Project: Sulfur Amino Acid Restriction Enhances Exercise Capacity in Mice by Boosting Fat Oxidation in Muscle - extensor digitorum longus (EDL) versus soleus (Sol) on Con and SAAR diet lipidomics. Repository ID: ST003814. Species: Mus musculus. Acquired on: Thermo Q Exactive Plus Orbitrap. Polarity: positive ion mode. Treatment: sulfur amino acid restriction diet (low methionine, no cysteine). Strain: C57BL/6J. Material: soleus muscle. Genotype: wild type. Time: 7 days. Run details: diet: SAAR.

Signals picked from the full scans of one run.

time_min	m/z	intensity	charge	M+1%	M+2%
16.83	748.644	1.7e6	1	50	-
16.83	842.707	1.0e6	1	63	-
16.83	468.111	7.4e5	-	-	-
16.83	802.632	7.0e5	1	54	-
16.83	898.730	5.4e5	1	62	-
16.83	762.661	5.3e5	1	52	-
16.83	470.108	4.9e5	-	-	-
16.83	689.201	4.7e5	-	-	-
16.83	610.613	4.2e5	-	-	-
16.83	683.522	4.0e5	-	-	-
16.86	874.712	1.4e6	1	63	-
16.86	824.697	1.2e6	1	54	-
16.86	529.461	1.2e6	1	36	-
16.86	652.587	6.5e5	1	43	-
16.86	714.602	4.0e5	-	-	-
16.86	654.639	3.8e5	-	-	-
16.88	790.729	1.9e6	-	-	-
16.88	740.639	1.8e6	1	46	14
16.88	706.742	1.5e6	1	55	-
16.88	255.210	1.2e6	1	24	-
16.88	714.685	6.8e5	1	55	-
16.88	918.694	6.8e5	1	67	-
16.88	784.763	6.6e5	1	53	-
16.88	540.535	6.3e5	1	31	-
16.88	537.915	6.1e5	-	-	-
16.88	836.695	5.3e5	1	58	-
16.88	669.543	4.8e5	-	-	-
16.88	697.660	4.6e5	1	56	-
16.88	776.821	4.3e5	1	71	-
16.88	689.716	4.1e5	-	-	-
16.88	647.560	4.0e5	-	-	-
16.88	912.708	3.8e5	-	-	-
16.90	814.712	1.7e6	1	42	20
16.90	709.717	1.6e6	1	44	-
16.90	778.655	7.9e5	1	53	-
16.90	723.734	5.3e5	-	-	-
16.90	555.534	5.3e5	-	-	-
16.90	784.665	4.1e5	1	61	-
16.90	798.780	3.9e5	1	77	-
16.90	739.412	3.6e5	-	-	-
16.90	537.524	3.5e5	-	-	-
16.93	644.595	9.7e5	1	45	-
16.93	960.749	6.4e5	1	64	-
16.93	894.695	5.6e5	1	58	-
16.93	896.710	5.4e5	1	58	-
16.95	313.273	1.4e6	1	24	-
16.95	341.304	1.2e6	1	21	-
16.95	619.527	8.2e5	1	40	-
16.95	721.717	8.1e5	1	47	-
16.95	696.649	4.5e5	-	-	-
16.95	656.525	4.1e5	-	-	-
16.95	572.446	3.8e5	-	-	-
16.95	642.603	3.6e5	-	-	-
16.97	735.733	2.3e6	1	46	-
16.97	264.268	1.1e6	-	-	-
16.97	749.749	1.0e6	1	40	-
16.97	698.629	9.9e5	1	47	-
16.97	597.545	5.3e5	-	-	-
16.97	656.583	4.0e5	-	-	-
16.97	690.566	4.0e5	1	54	-
17.00	766.654	3.5e6	1	52	14
17.00	760.584	2.8e6	1	47	-
17.00	758.568	2.2e6	1	44	-
17.00	670.610	1.6e6	1	45	-
17.00	666.566	1.4e6	1	44	-
17.00	810.600	1.3e6	1	56	-
17.00	782.568	1.3e6	1	48	-
17.00	734.569	1.1e6	-	-	-
17.00	832.584	1.1e6	-	-	-
17.00	830.569	1.0e6	-	-	-
17.00	787.603	8.6e5	-	-	-
17.00	747.733	7.7e5	1	45	-
17.00	764.524	6.5e5	-	-	-
17.00	936.750	5.7e5	1	70	-
17.00	813.683	5.6e5	-	-	-
17.00	804.668	5.4e5	-	-	-
17.00	794.558	4.5e5	-	-	-
17.00	700.607	3.5e5	-	-	-
17.02	548.503	2.7e6	1	39	-
17.02	900.728	2.3e6	1	58	-
17.02	535.545	1.3e6	1	40	-
17.02	858.693	1.1e6	1	60	19
17.02	552.571	9.8e5	1	38	-
17.02	826.713	8.2e5	-	-	-
17.02	563.539	4.2e5	-	-	-
17.02	475.414	4.0e5	-	-	-
17.02	786.659	3.7e5	-	-	-
17.04	581.550	1.1e6	1	37	-
17.04	774.659	9.2e5	1	57	-
17.04	763.468	5.4e5	-	-	-
17.04	852.647	3.7e5	-	-	-
17.04	804.684	3.5e5	-	-	-
17.07	339.289	5.7e5	-	-	-
17.07	645.543	5.0e5	1	51	-
17.09	830.699	4.1e5	-	-	-
17.11	792.670	3.2e6	1	49	14
17.11	946.770	3.0e6	1	64	-
17.11	980.277	2.1e6	1	88	67
17.11	843.730	1.8e6	1	50	-
17.11	682.598	1.4e6	-	-	-
17.11	659.521	1.2e6	1	47	-
17.11	738.661	1.1e6	1	45	-
17.11	710.628	1.1e6	1	50	-
17.11	605.550	1.0e6	1	42	-
17.11	549.487	8.0e5	1	38	-
17.11	381.299	7.4e5	-	-	-
17.11	614.493	6.9e5	-	-	-
17.11	856.723	6.5e5	1	61	-
17.11	695.592	3.6e5	-	-	-
17.11	726.624	3.5e5	-	-	-
17.14	736.644	2.4e6	1	47	-
17.14	501.430	2.2e6	1	37	-
17.14	692.582	1.7e6	1	42	-
17.14	690.602	1.5e6	1	51	-
17.14	549.560	1.3e6	1	34	-
17.14	566.586	9.3e5	1	43	-
17.14	624.628	8.0e5	1	37	-
17.14	668.654	5.6e5	1	51	-
17.14	445.367	4.7e5	-	-	-
17.14	670.576	4.7e5	-	-	-
17.14	846.291	3.5e5	1	86	77
17.14	517.425	3.5e5	-	-	-
17.16	666.603	2.9e6	1	39	-
17.16	881.683	4.8e5	1	57	-
17.21	926.744	2.9e6	1	63	-
17.21	896.754	1.5e6	1	65	19
17.21	655.483	1.2e6	1	37	-
17.21	756.425	8.3e5	-	-	-
17.21	538.881	7.5e5	1	22	-
17.23	728.582	2.0e6	1	51	-
17.23	846.694	1.2e6	1	57	-
17.23	600.477	1.2e6	1	50	-
17.23	586.461	1.2e6	1	39	-
17.23	962.765	6.6e5	1	69	-
17.23	758.382	6.6e5	1	45	-
17.23	835.506	6.5e5	1	44	-
17.23	747.468	4.9e5	-	-	-
17.25	723.732	8.6e5	1	46	-
17.25	658.610	6.0e5	-	-	-
17.25	547.345	5.3e5	-	-	-
17.25	592.509	4.4e5	-	-	-
17.25	864.728	3.9e5	-	-	-
17.25	778.800	3.7e5	-	-	-
17.28	907.699	6.5e5	1	61	-
17.28	818.685	4.3e5	-	-	-
17.30	708.612	1.9e6	1	57	-
17.30	718.597	1.3e6	1	52	-
17.30	642.566	7.9e5	1	31	-
17.30	721.608	6.4e5	-	-	-
17.30	662.644	5.1e5	-	-	-
17.30	806.686	3.7e5	-	-	-
17.32	536.576	3.3e6	1	42	7
17.32	762.659	2.6e6	1	55	-
17.32	685.537	1.7e6	1	38	-
17.32	765.679	9.5e5	1	31	-
17.32	623.680	8.7e5	1	38	-
17.32	575.503	8.2e5	1	34	-
17.32	407.315	7.3e5	-	-	-
17.32	745.608	5.3e5	1	50	-
17.32	752.640	5.3e5	-	-	-
17.32	818.831	5.3e5	1	63	-
17.32	383.315	5.0e5	-	-	-
17.32	754.596	4.1e5	1	57	-
17.32	888.910	3.8e5	-	-	-
17.35	837.615	2.5e6	1	59	15
17.35	924.719	2.2e6	1	61	-
17.35	938.735	1.3e6	1	58	-
17.35	854.641	7.9e5	1	59	-
17.35	571.354	7.9e5	1	37	-
17.35	595.941	7.1e5	-	-	-
17.35	494.529	4.5e5	-	-	-
17.35	692.617	3.7e5	-	-	-
17.37	898.726	6.4e5	-	-	-
17.39	730.597	1.0e6	1	57	-
17.39	984.823	4.3e5	-	-	-
17.39	791.732	4.2e5	-	-	-
17.42	668.582	3.4e6	1	44	10
17.42	830.663	1.5e6	1	52	-
17.42	890.743	9.1e5	1	54	-
17.42	598.540	5.0e5	-	-	-
17.42	972.822	4.9e5	1	77	-
17.44	886.748	2.6e6	1	57	-
17.44	574.461	1.5e6	1	46	-
17.44	790.691	1.5e6	1	56	-
17.44	683.608	1.3e6	-	-	-
17.44	788.675	1.3e6	1	56	-
17.44	490.461	1.1e6	1	37	-
17.44	734.629	1.1e6	1	54	-
17.44	810.717	7.2e5	1	58	-
17.44	832.701	6.8e5	-	-	-
17.44	565.602	6.5e5	-	-	-
17.44	711.552	6.4e5	1	48	-
17.44	938.764	6.0e5	1	90	-
17.44	965.783	4.5e5	-	-	-
17.44	456.419	3.7e5	-	-	-
17.44	851.615	3.7e5	1	70	-
17.44	778.655	3.6e5	-	-	-
17.44	747.624	3.5e5	-	-	-
17.46	860.676	1.5e6	1	62	-
17.46	436.269	1.0e6	-	-	-
17.46	908.781	6.6e5	-	-	-
17.46	638.644	5.9e5	1	45	-
17.46	670.337	5.6e5	-	-	-
17.46	568.566	5.6e5	1	35	-
17.46	551.539	4.3e5	-	-	-
17.46	998.838	3.7e5	-	-	-
17.46	612.628	3.6e5	-	-	-
17.49	590.493	2.0e6	1	42	-
17.49	748.789	1.2e6	1	60	-
17.49	883.699	1.1e6	1	58	-
17.49	933.714	7.9e5	1	56	-
17.49	957.794	5.2e5	-	-	-
17.49	963.840	3.7e5	-	-	-
17.51	948.821	1.2e6	1	63	21
17.51	960.821	1.1e6	1	68	-
17.51	501.430	7.6e5	-	-	-
17.51	670.540	5.9e5	-	-	-
17.51	964.780	5.8e5	-	-	-
17.51	767.442	4.0e5	-	-	-
17.51	677.571	3.8e5	-	-	-
17.51	833.704	3.7e5	-	-	-
17.51	749.748	3.5e5	-	-	-
17.53	737.748	2.7e6	1	47	13
17.53	751.764	1.2e6	-	-	-
17.53	672.626	8.6e5	1	48	-
17.53	264.268	6.5e5	-	-	-
17.53	794.618	4.5e5	1	74	-
17.53	723.732	4.3e5	-	-	-
17.53	899.729	3.9e5	-	-	-
17.53	583.565	3.8e5	-	-	-
17.53	976.759	3.8e5	-	-	-
17.56	737.483	9.4e5	1	38	-
17.56	916.759	7.7e5	1	65	-
17.56	808.702	6.0e5	1	44	-
17.56	788.751	4.3e5	-	-	-
17.56	430.375	3.8e5	-	-	-
17.58	724.488	3.3e6	1	47	13
17.58	623.367	2.9e6	1	37	-
17.58	912.764	2.8e6	1	63	-
17.58	752.519	2.2e6	1	52	-
17.58	682.429	1.3e6	1	23	-
17.58	802.691	6.4e5	1	61	-
17.58	511.242	6.3e5	-	-	-
17.58	455.180	5.3e5	-	-	-
17.58	343.054	5.2e5	-	-	-
17.58	738.503	5.2e5	-	-	-
17.58	908.733	4.4e5	-	-	-
17.58	399.117	4.2e5	-	-	-
17.58	567.305	3.9e5	-	-	-
17.58	634.650	3.9e5	-	-	-
17.58	816.703	3.4e5	-	-	-
17.60	607.565	3.1e6	1	37	-
17.60	740.676	2.0e6	1	45	-
17.60	712.644	1.2e6	-	-	-
17.60	858.717	1.1e6	1	60	-
17.60	827.712	8.9e5	1	62	-
17.60	886.725	8.2e5	1	59	-
17.60	812.733	5.9e5	1	53	-
17.60	341.304	5.7e5	-	-	-
17.60	661.537	5.0e5	-	-	-
17.60	794.685	4.6e5	-	-	-
17.60	768.514	4.2e5	-	-	-
17.60	463.448	3.7e5	-	-	-
17.60	744.612	3.5e5	-	-	-
17.63	824.654	1.5e6	1	67	20
17.63	974.837	1.3e6	1	62	24
17.63	429.372	1.1e6	-	-	-
17.63	563.575	1.1e6	1	48	-
17.63	551.503	8.3e5	1	32	-
17.63	963.905	5.3e5	-	-	-
17.63	849.674	5.0e5	-	-	-
17.63	684.555	4.9e5	-	-	-
17.63	625.587	3.7e5	-	-	-
17.63	614.573	3.6e5	-	-	-
17.63	647.558	3.5e5	-	-	-
17.65	588.477	2.4e6	1	53	-
17.65	909.714	2.1e6	1	61	-
17.65	383.315	1.4e6	-	-	-
17.65	580.602	1.1e6	1	53	-
17.65	986.837	1.1e6	1	71	-
17.65	869.722	1.0e6	-	-	-
17.65	668.618	9.3e5	-	-	-
17.65	288.289	6.1e5	-	-	-
17.65	866.744	4.8e5	1	58	-
17.65	791.499	4.5e5	-	-	-
17.67	787.747	2.0e6	-	-	-
17.67	834.717	1.3e6	-	-	-
17.67	952.759	9.3e5	-	-	-
17.67	549.487	7.9e5	1	46	-
17.67	494.529	4.5e5	-	-	-
17.67	257.226	3.8e5	-	-	-
17.69	710.628	2.6e6	1	50	-
17.69	650.680	7.7e5	-	-	-
17.69	718.616	6.0e5	-	-	-
17.69	792.604	3.9e5	-	-	-
17.69	821.722	3.8e5	-	-	-
17.72	409.330	1.7e6	1	27	-
17.72	687.552	1.3e6	1	39	-
17.72	577.518	1.1e6	1	48	-
17.72	954.774	1.1e6	1	67	-
17.72	754.655	8.9e5	1	55	-
17.72	818.734	7.0e5	1	55	28
17.72	723.623	6.7e5	-	-	-
17.72	724.644	6.3e5	-	-	-
17.72	652.659	5.7e5	1	51	-
17.72	964.908	4.0e5	-	-	-
17.72	761.677	3.9e5	-	-	-
17.72	665.700	3.7e5	-	-	-
17.72	384.318	3.5e5	-	-	-
17.74	892.759	1.5e6	1	52	-
17.74	577.591	1.0e6	1	45	-
17.74	756.612	9.7e5	1	56	-
17.74	793.610	6.2e5	-	-	-
17.74	953.762	6.1e5	-	-	-
17.74	767.677	3.4e5	-	-	-
17.76	884.733	2.1e6	1	48	-
17.76	958.806	1.3e6	1	69	-
17.76	895.738	1.0e6	1	59	-
17.76	867.705	6.2e5	1	54	-
17.76	468.382	4.9e5	-	-	-
17.76	951.702	3.4e5	-	-	-
17.76	820.847	3.4e5	-	-	-
17.79	935.730	2.7e6	1	63	-
17.79	529.461	2.5e6	1	41	-
17.79	594.618	1.0e6	1	44	-
17.79	835.720	7.9e5	-	-	-
17.79	780.671	4.6e5	1	50	-
17.79	828.687	4.1e5	1	51	-
17.79	473.398	3.5e5	-	-	-
17.81	814.669	1.8e6	1	61	17
17.81	736.644	1.5e6	1	54	-
17.81	749.547	7.3e5	-	-	-
17.81	863.536	7.0e5	1	53	-
17.81	893.721	6.7e5	1	63	-
17.81	772.622	5.2e5	-	-	-
17.81	826.670	4.3e5	1	68	-
17.81	646.648	4.1e5	-	-	-
17.83	792.707	2.7e6	1	57	16
17.83	918.775	1.5e6	1	65	-
17.83	664.659	1.4e6	-	-	-
17.83	713.567	8.7e5	1	55	-
17.83	575.503	7.5e5	1	43	-
17.83	847.738	5.6e5	1	47	-
17.83	786.413	4.6e5	-	-	-
17.83	874.725	4.0e5	-	-	-
17.83	435.346	4.0e5	-	-	-
17.83	750.659	3.7e5	-	-	-
17.83	411.346	3.6e5	-	-	-
17.86	670.597	2.2e6	1	44	-
17.86	790.690	2.2e6	1	59	-
17.86	786.651	1.4e6	1	49	-
17.86	699.547	1.2e6	1	52	-
17.86	800.669	1.1e6	1	50	-
17.86	885.714	1.0e6	-	-	-
17.86	978.774	6.9e5	1	66	-
17.86	314.247	6.3e5	-	-	-
17.86	255.210	4.8e5	-	-	-
17.86	423.455	4.6e5	-	-	-
17.86	749.639	4.2e5	-	-	-
17.86	930.956	4.1e5	1	58	-
17.86	269.226	4.0e5	-	-	-
17.88	962.837	1.1e6	1	77	-
17.88	828.649	6.0e5	1	58	-
17.90	910.749	2.2e6	1	62	-
17.90	900.742	1.0e6	1	74	-
17.90	843.706	8.1e5	1	55	-
17.90	758.628	7.1e5	1	69	-
17.90	950.837	5.8e5	1	60	-
17.93	601.518	4.2e5	-	-	-
17.95	602.493	2.9e6	1	42	12
17.95	804.706	2.2e6	1	42	-
17.95	956.790	1.2e6	1	65	-
17.95	829.727	6.9e5	1	59	-
17.95	816.705	6.7e5	1	54	-
17.95	818.719	6.2e5	1	51	-
17.95	600.477	5.9e5	1	48	-
17.95	369.351	5.8e5	-	-	-
17.95	628.587	3.9e5	-	-	-
17.97	271.241	2.1e6	1	24	-
17.97	911.730	2.1e6	1	71	-
17.97	988.853	1.2e6	1	68	-
17.97	976.853	1.2e6	1	82	28
17.97	300.231	8.0e5	-	-	-
17.97	522.560	7.1e5	-	-	-
17.97	930.810	6.5e5	1	63	-
17.97	910.790	4.3e5	-	-	-
17.97	584.503	3.7e5	-	-	-
17.97	666.675	3.6e5	-	-	-
18.00	746.629	1.4e6	1	62	-
18.00	437.471	5.8e5	-	-	-
18.02	626.571	1.1e6	1	45	-
18.02	856.746	1.0e6	-	-	-
18.02	790.836	9.6e5	1	53	-
18.02	636.665	9.1e5	-	-	-
18.02	962.677	7.7e5	1	69	-
18.02	512.503	4.8e5	-	-	-
18.02	615.497	3.4e5	-	-	-
18.04	836.733	2.5e6	1	59	-
18.04	869.722	1.4e6	1	63	-
18.04	613.447	1.2e6	1	41	-
